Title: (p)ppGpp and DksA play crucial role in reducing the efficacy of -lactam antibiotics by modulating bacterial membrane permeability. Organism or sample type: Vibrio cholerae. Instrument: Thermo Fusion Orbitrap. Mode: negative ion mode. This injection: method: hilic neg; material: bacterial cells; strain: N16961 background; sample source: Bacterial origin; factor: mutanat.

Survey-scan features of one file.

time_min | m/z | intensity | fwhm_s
2.29 | 642.9954 | 1.7e4 | 55
2.29 | 984.0084 | 1.4e4 | 52
2.29 | 870.6793 | 1.4e4 | 48
2.29 | 728.0054 | 1.2e4 | 32
2.29 | 844.2372 | 1.1e4 | 46
2.29 | 499.3233 | 9.0e3 | 14
2.29 | 700.3123 | 8.4e3 | 16
2.32 | 981.3457 | 4.7e4 | 52
2.32 | 659.3319 | 4.3e4 | 59
2.32 | 840.5031 | 3.0e4 | 37
2.32 | 692.0046 | 2.4e4 | 41
2.32 | 872.0110 | 2.1e4 | 44
2.32 | 875.3392 | 2.0e4 | 53
2.32 | 675.0023 | 2.0e4 | 52
2.32 | 890.5107 | 1.9e4 | 52
2.32 | 838.2565 | 1.9e4 | 53
2.32 | 944.2629 | 1.8e4 | 59
2.32 | 730.5019 | 1.7e4 | 37
2.32 | 514.6614 | 1.3e4 | 48
2.32 | 879.2564 | 1.2e4 | 37
2.32 | 929.6738 | 9.9e3 | 39
2.32 | 505.3018 | 9.8e3 | 43
2.35 | 785.0034 | 4.4e4 | 55
2.35 | 324.0952 | 4.4e4 | 43
2.35 | 766.0041 | 3.6e4 | 59
2.35 | 874.6733 | 2.8e4 | 53
2.35 | 786.3348 | 2.4e4 | 50
2.35 | 784.0049 | 2.3e4 | 52
2.35 | 804.0025 | 2.2e4 | 48
2.35 | 698.6616 | 2.0e4 | 46
2.35 | 891.5088 | 2.0e4 | 50
2.35 | 839.6713 | 2.0e4 | 53
2.35 | 925.6799 | 1.8e4 | 50
2.35 | 945.7612 | 1.8e4 | 41
2.35 | 643.6611 | 1.6e4 | 37
2.35 | 661.9948 | 1.6e4 | 50
2.35 | 819.0076 | 1.4e4 | 52
2.35 | 893.0072 | 1.4e4 | 53
2.35 | 876.7606 | 1.4e4 | 53
2.35 | 622.6648 | 1.3e4 | 52
